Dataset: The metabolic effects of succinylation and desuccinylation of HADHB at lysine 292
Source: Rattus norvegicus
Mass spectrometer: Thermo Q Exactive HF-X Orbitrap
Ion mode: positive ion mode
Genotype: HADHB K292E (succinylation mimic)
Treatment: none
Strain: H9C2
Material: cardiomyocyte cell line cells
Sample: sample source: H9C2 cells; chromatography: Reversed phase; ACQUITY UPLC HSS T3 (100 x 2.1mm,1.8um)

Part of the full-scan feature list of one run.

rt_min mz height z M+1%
0.96 154.0587 4.4e7 - -
0.96 110.0205 4.3e7 - -
0.96 148.0039 3.7e7 - -
0.96 169.0586 3.7e7 - -
0.96 229.0993 3.6e7 3 30
0.96 206.0549 3.4e7 1 5
0.96 203.2233 3.0e7 - -
0.96 283.0701 2.8e7 1 11
0.96 343.1444 2.8e7 2 32
0.96 197.0006 2.6e7 - -
0.96 169.9862 2.1e7 - -
0.96 205.4385 2.1e7 - -
0.96 406.1321 1.9e7 1 19
0.96 98.5126 1.8e7 - -
0.96 215.2231 1.7e7 - -
0.96 89.1080 1.7e7 - -
0.96 168.1467 1.7e7 - -
0.96 136.0488 1.6e7 - -
0.96 111.0205 1.6e7 - -
0.96 203.0523 1.5e7 - -
0.96 200.7655 1.5e7 - -
0.96 154.9898 1.4e7 - -
0.96 164.0294 1.4e7 - -
0.96 94.0457 1.3e7 - -
0.96 89.5072 1.2e7 - -
0.96 102.0344 1.1e7 - -
0.97 132.0767 4.8e8 1 4
0.97 116.0706 1.8e8 1 5
0.97 239.1055 1.3e8 1 9
0.97 148.0601 1.2e8 1 5
0.97 147.0766 7.1e7 - -
0.97 120.0659 6.1e7 - -
0.97 130.0502 5.3e7 1 5
0.97 184.0731 4.4e7 1 6
0.97 90.0555 3.0e7 - -
0.97 133.0596 2.6e7 - -
0.97 114.0665 2.5e7 - -
0.97 122.0714 2.0e7 - -
0.97 82.9453 1.9e7 - -
0.97 102.1154 1.7e7 - -
0.98 265.1120 5.5e7 1 12
0.98 83.0610 3.8e7 1 6
0.99 98.9845 3.1e8 - -
0.99 140.0110 4.0e7 1 3
1.00 83.0610 4.8e7 1 5
1.00 262.9062 3.0e7 - -
1.02 80.0500 1.2e7 - -
1.02 94.0658 1.1e7 - -
1.07 88.0763 2.6e7 1 5
1.07 163.0393 2.3e7 - -
1.07 89.0714 1.4e7 1 4
1.07 84.0812 1.2e7 - -
1.07 204.1234 1.1e7 - -
1.08 118.0866 9.4e7 1 5
1.09 162.0759 2.7e7 1 6
1.09 217.0684 1.1e7 - -
1.12 103.0393 4.6e7 1 5
1.12 382.8659 1.9e7 - -
1.12 175.0588 1.8e7 - -
1.12 120.9663 1.7e7 - -
1.13 265.1118 3.1e7 - -
1.13 84.0812 1.4e7 - -
1.13 89.0239 1.2e7 - -
1.14 153.0771 8.2e8 1 5
1.14 150.0585 2.1e8 1 5
1.14 136.0510 1.3e8 1 5
1.14 148.0424 4.5e7 - -
1.14 133.0316 3.8e7 1 6
1.14 330.0736 3.6e7 1 12
1.14 107.0721 3.3e7 - -
1.14 219.0408 2.4e7 - -
1.14 204.0628 1.9e7 - -
1.14 203.2232 1.2e7 - -
1.16 182.0812 7.6e8 1 10
1.16 308.0904 2.5e8 1 13
1.16 136.0620 1.7e8 1 5
1.16 136.0756 1.4e8 1 7
1.16 165.0547 1.2e8 1 10
1.16 307.0825 9.0e7 2 24
1.16 348.0698 6.1e7 1 14
1.16 123.0443 6.1e7 - -
1.16 664.1148 5.1e7 1 25
1.16 613.1594 3.4e7 1 30
1.16 95.0496 3.1e7 1 7
1.16 119.0491 3.0e7 - -
1.16 428.0367 2.6e7 - -
1.16 124.0395 2.3e7 - -
1.16 147.0440 2.3e7 - -
1.16 332.5628 2.2e7 2 21
1.16 91.0547 1.9e7 - -
1.16 191.0480 1.2e7 - -
1.16 133.0992 1.1e7 - -
1.17 132.1017 2.0e9 1 7
1.17 153.0344 9.1e8 1 9
1.17 170.0612 7.0e8 1 9
1.17 86.0969 5.6e8 1 5
1.17 125.0397 3.9e8 1 7
1.17 97.0455 4.3e7 1 8
1.17 124.0555 2.1e7 - -
1.18 194.0612 1.3e7 - -
1.19 239.1054 1.3e7 - -
1.20 139.1460 2.6e9 1 7
1.20 93.1408 7.3e8 1 5
1.20 138.1395 4.2e7 - -
1.20 83.0610 4.1e7 - -
1.22 142.9482 3.1e7 - -
1.22 161.1275 1.4e7 - -
1.24 218.1385 2.7e7 1 16
1.27 83.0610 6.0e7 - -
1.28 307.0825 5.5e7 2 27
1.29 155.9741 1.1e7 - -
1.30 182.0812 1.1e8 - -
1.30 136.0757 2.3e7 1 6
1.30 165.0549 1.7e7 - -
1.33 86.0969 1.2e8 - -
1.34 323.0704 1.1e7 2 26
1.35 123.0554 1.1e8 1 5
1.35 192.7884 2.1e7 3 37
1.35 226.1227 1.5e7 - -
1.38 226.6291 3.6e7 1 5
1.38 140.0110 1.7e7 - -
1.38 176.0376 1.3e7 1 6
1.44 173.0782 2.4e7 1 7
1.47 205.0644 2.9e7 1 9
1.48 84.0812 1.4e7 - -
1.49 367.1499 3.0e7 1 19
1.52 268.1047 3.0e8 1 12
1.52 83.0610 8.1e7 - -
1.52 136.0620 4.4e7 1 5
1.59 84.0812 1.4e7 - -
1.63 88.0763 1.9e7 - -
1.67 149.0232 3.0e7 - -
1.67 279.1590 1.8e7 - -
1.69 84.0812 1.3e7 - -
1.70 197.0006 3.7e7 - -
1.72 188.0684 1.1e7 1 12
1.73 166.0862 1.3e9 1 10
1.73 131.0493 1.3e7 1 11
1.73 210.0507 1.1e7 1 10
1.74 120.0808 6.3e8 1 9
1.74 103.0545 7.9e7 1 8
1.74 95.0496 1.5e7 1 10
1.74 118.0652 1.4e7 1 9
1.74 107.0494 1.3e7 - -
1.74 149.0600 1.1e7 1 9
1.76 93.6023 1.3e7 - -
1.76 85.0892 1.3e7 - -
1.82 102.0555 2.8e7 - -
1.83 102.1154 3.3e7 - -
1.89 83.0610 8.7e7 - -
1.90 267.1087 1.4e7 - -
1.90 84.0812 1.3e7 - -
1.93 100.0760 1.6e7 1 6
2.00 242.1002 6.1e7 1 10
2.00 217.1046 4.9e7 1 8
2.01 220.1181 2.7e8 1 9
2.01 195.1233 1.7e7 1 10
2.01 202.1069 1.1e7 1 11
2.05 83.0610 9.3e7 - -
2.17 83.0610 1.0e8 - -
2.22 210.1283 9.7e8 1 13
2.22 191.0890 1.3e8 - -
2.22 232.1104 2.3e7 1 12
2.22 151.0912 1.4e7 1 9
2.22 163.1166 1.3e7 - -
2.23 192.0954 5.7e8 - -
2.23 193.1013 3.1e8 1 11
2.23 209.1225 8.3e7 - -
2.23 150.0852 4.1e7 - -
2.23 148.1055 2.3e7 - -
2.23 122.0903 1.9e7 - -
2.23 164.1233 1.5e7 1 11
2.24 205.0974 4.2e8 1 12
2.24 188.0712 3.7e8 1 11
2.24 146.0603 2.8e7 1 10
2.24 144.0806 1.6e7 - -
2.24 159.0920 1.3e7 1 13
2.32 146.1175 3.5e7 1 7
2.32 566.8859 2.1e7 - -
2.32 567.0888 2.0e7 - -
2.32 566.6901 1.6e7 1 17
2.32 708.3554 1.3e7 - -
2.32 567.2913 1.2e7 - -
2.34 200.0472 8.8e8 1 10
2.34 154.0422 2.6e8 1 9
2.34 261.1304 4.2e7 1 13
2.34 239.1490 3.8e7 1 9
2.34 118.0652 2.4e7 - -
2.34 176.0739 2.1e7 1 7
2.34 256.1759 1.5e7 1 12
2.34 273.1686 1.3e7 2 30
2.34 119.0734 1.1e7 - -
2.49 288.1637 1.3e7 2 27
2.50 154.9904 1.2e7 - -
2.60 300.2019 3.3e7 1 13
2.62 283.1751 2.6e7 1 15
2.64 305.1564 6.6e7 2 30
2.64 180.1021 1.6e7 1 12
2.67 298.0967 3.5e8 1 13
2.67 136.0620 5.1e7 1 5
2.69 290.1510 7.2e7 2 32
2.69 114.0917 5.7e7 1 7
2.69 297.0837 1.1e7 - -
2.70 379.2168 4.2e7 3 65
2.78 130.1592 4.5e7 1 8
2.78 341.6068 1.5e7 - -
2.78 341.4054 1.3e7 - -
2.80 621.0668 2.8e7 1 25
2.80 709.6521 1.8e7 - -
2.80 552.3971 1.4e7 3 53
2.80 552.2860 1.2e7 - -
2.82 621.3198 1.2e8 1 1
2.82 621.4477 1.0e8 - -
2.82 621.1935 8.5e7 2 63
2.82 621.5723 8.4e7 - -
2.82 709.9360 7.0e7 1 2
2.82 710.0780 6.6e7 - -
2.82 709.7940 5.1e7 1 6
2.82 710.2200 5.0e7 - -
2.82 621.8217 3.1e7 - -
2.82 431.7099 2.6e7 2 41
2.82 710.5043 1.5e7 - -
2.83 344.2280 5.9e7 1 17
2.83 327.2015 2.4e7 1 16
2.83 349.1828 2.1e7 1 15
2.83 552.5086 1.9e7 - -
2.83 621.9465 1.3e7 - -
2.84 828.0841 1.4e7 3 79
2.84 320.7234 1.4e7 2 38
2.84 552.6201 1.2e7 - -
2.86 710.3623 2.8e7 - -
2.87 198.0974 4.5e8 1 5
2.87 195.0881 2.5e8 1 8
2.89 431.2240 3.4e7 - -
2.91 431.0269 2.9e7 - -
2.91 431.4260 2.4e7 - -
2.91 538.7799 1.2e7 2 43
2.91 431.6279 1.2e7 - -
2.92 538.5315 1.1e7 2 72
2.97 421.2446 1.2e7 - -
2.98 420.9940 1.4e7 2 47
3.00 388.2535 7.1e7 1 17
3.00 371.2271 2.1e7 1 19
3.00 393.2106 1.8e7 1 18
3.03 110.0205 3.6e7 - -
3.04 355.6922 1.4e7 2 45
3.08 434.0304 1.3e7 - -
3.12 409.5703 1.2e7 3 67
3.14 327.7301 1.6e7 2 36
3.16 432.2788 5.7e7 1 21
3.16 415.2535 1.3e7 1 19
3.17 437.2364 1.1e7 1 24
3.23 338.1963 2.6e7 2 40
3.23 338.4468 2.0e7 - -
3.28 476.3082 3.7e7 1 22
3.29 233.0948 1.3e7 1 12
3.34 391.7188 1.1e7 2 46
3.36 351.8636 1.4e7 3 51
3.41 520.3316 1.7e7 1 28
3.41 433.2453 1.6e7 1 26
3.42 276.1271 6.6e7 1 14
3.45 390.5344 1.4e7 3 60
3.50 395.2245 1.1e7 2 39
3.53 577.3225 1.2e7 3 96
3.55 472.6082 2.1e7 3 83
3.56 353.1176 6.6e7 1 19
3.56 518.6282 1.3e7 3 88
3.58 669.7631 1.2e7 - -
3.59 669.9672 1.5e7 - -
3.67 122.0606 3.7e7 1 7
3.72 83.0610 1.2e8 - -
3.88 83.0610 1.3e8 - -
3.95 309.1261 2.6e7 1 18
3.95 355.0632 1.3e7 1 23
4.00 165.1025 2.1e7 1 9
4.07 882.8881 1.3e7 2 87
4.09 83.0610 1.4e8 - -
4.09 218.2111 1.1e7 1 16
4.10 281.0057 4.6e8 1 13
4.12 243.0879 6.7e7 1 12
4.13 190.0708 1.9e7 1 11
4.16 333.1471 1.5e7 1 17
4.23 163.1332 4.8e7 1 9
4.43 331.2061 2.6e7 1 19
4.56 152.0163 2.7e8 1 7
4.57 193.0436 2.0e7 1 10
4.68 304.1574 1.7e7 1 17
4.71 335.1066 3.0e7 1 19
4.71 160.0430 2.7e7 1 7
4.71 176.0702 1.9e7 1 12
4.77 197.0807 4.4e7 1 11
4.81 472.1566 2.9e7 1 21
4.85 367.1307 1.4e7 1 23
4.92 188.1640 2.9e7 1 12
4.92 216.1957 1.2e7 1 11
4.95 83.0610 1.6e8 - -
4.95 246.2430 1.5e7 1 16
5.05 102.0345 3.3e7 - -
5.15 144.1381 1.2e7 - -
5.15 221.1541 1.1e7 1 15
5.18 226.1797 1.3e8 1 15
5.18 244.1902 1.3e8 1 15
5.18 266.1716 2.1e7 1 17
5.18 198.1857 2.0e7 1 13
5.18 180.1747 1.1e7 1 13
5.30 163.0393 1.5e7 1 10
5.31 80.0500 1.1e7 - -
5.33 528.2371 4.0e7 1 25
5.36 292.1534 1.3e7 1 19
5.36 524.2085 1.2e7 1 27
5.37 246.1516 3.1e7 1 14
5.41 251.1281 2.3e7 1 14
5.41 558.2307 2.1e7 1 31
5.42 163.0750 1.1e7 1 9
5.47 377.2976 2.6e7 1 36
5.60 274.2744 7.0e8 1 18
5.61 228.1493 2.2e7 1 17
5.61 87.0446 2.0e7 - -
5.61 366.2862 1.4e7 - -
5.63 205.1432 1.4e7 1 12
5.65 318.3001 4.9e8 1 21
5.65 112.0183 3.0e7 - -
5.66 111.0206 7.0e7 - -
5.67 362.3261 1.4e8 1 21
5.68 230.2482 3.4e7 1 14
5.70 406.3513 3.6e7 1 22
5.70 290.2681 1.7e7 1 19
5.71 80.0500 1.1e7 - -
5.72 192.1382 1.9e7 1 12
5.72 166.1229 1.7e7 1 11
5.73 223.1157 1.3e7 - -
5.77 228.1955 2.0e8 1 14
5.77 250.1782 1.3e7 1 15
5.78 366.2861 1.1e7 - -
5.85 216.1956 4.9e7 1 14
5.85 342.1907 1.4e7 1 19
5.85 145.0649 1.3e7 1 12
5.87 158.1538 4.0e7 1 11
5.89 224.0631 6.7e7 - -
5.89 264.0906 4.2e7 - -
5.89 248.0594 2.4e7 - -
5.89 225.0424 1.8e7 - -
5.89 250.0383 1.4e7 - -
5.89 244.2638 1.1e7 1 17
5.90 223.0640 3.8e8 - -
5.90 225.0605 3.8e7 - -
5.92 131.5338 2.0e7 - -
5.92 285.0898 1.1e7 - -
5.93 288.2895 1.2e8 1 19
5.93 225.1964 5.8e7 1 14
5.95 292.2340 7.7e8 1 22
5.95 291.2282 5.9e7 - -
5.95 333.2602 2.8e7 1 23
5.95 366.2861 1.3e7 1 17
5.97 83.0610 1.9e8 - -
5.97 341.2786 1.7e7 1 32
5.98 359.2877 6.9e8 1 36
5.98 377.2974 6.4e8 1 38
5.98 825.6342 4.2e8 1 73
5.98 430.3459 2.4e8 1 37
5.98 358.2810 2.1e8 - -
5.98 842.6630 1.0e8 1 79
5.98 395.3085 6.2e7 1 33
5.98 807.6234 4.0e7 1 73
5.98 342.1906 3.2e7 1 17
5.98 145.0649 2.5e7 1 13
5.98 376.2923 2.1e7 - -
5.98 824.6292 1.2e7 - -
5.98 91.7350 1.2e7 - -
5.98 80.0500 1.2e7 - -
6.11 172.1697 3.0e7 1 12
6.13 217.1217 1.2e7 1 18
6.17 133.0652 1.8e7 1 11
6.18 297.1334 6.2e7 1 18
6.18 431.2051 1.6e7 1 24
6.20 80.0501 1.1e7 - -
6.21 235.1696 1.7e7 1 15
6.21 253.1807 1.3e7 1 15
6.21 415.2123 1.2e7 1 21
6.22 302.3062 4.5e7 1 21
6.23 403.3606 4.2e7 1 27
6.23 372.2430 1.1e7 1 27
6.28 327.0080 2.8e7 1 10
6.28 98.9845 1.6e7 - -
6.28 436.2278 1.3e7 1 29
6.28 140.0110 1.2e7 - -
6.33 297.1328 4.1e7 - -
6.35 310.1641 2.0e8 1 19
6.35 431.2051 2.4e7 1 28
6.35 133.0651 2.1e7 1 9
6.36 300.2900 3.3e7 1 20
6.36 178.1230 1.7e7 - -
6.36 203.1066 1.1e7 - -
6.37 468.3088 9.6e7 1 25
6.37 163.0751 6.1e7 - -
6.37 282.2792 4.0e7 1 21
6.37 205.1226 3.8e7 1 12
6.37 315.1193 2.6e7 1 19
6.37 331.0932 1.1e7 1 15
6.38 293.1383 3.8e8 1 18
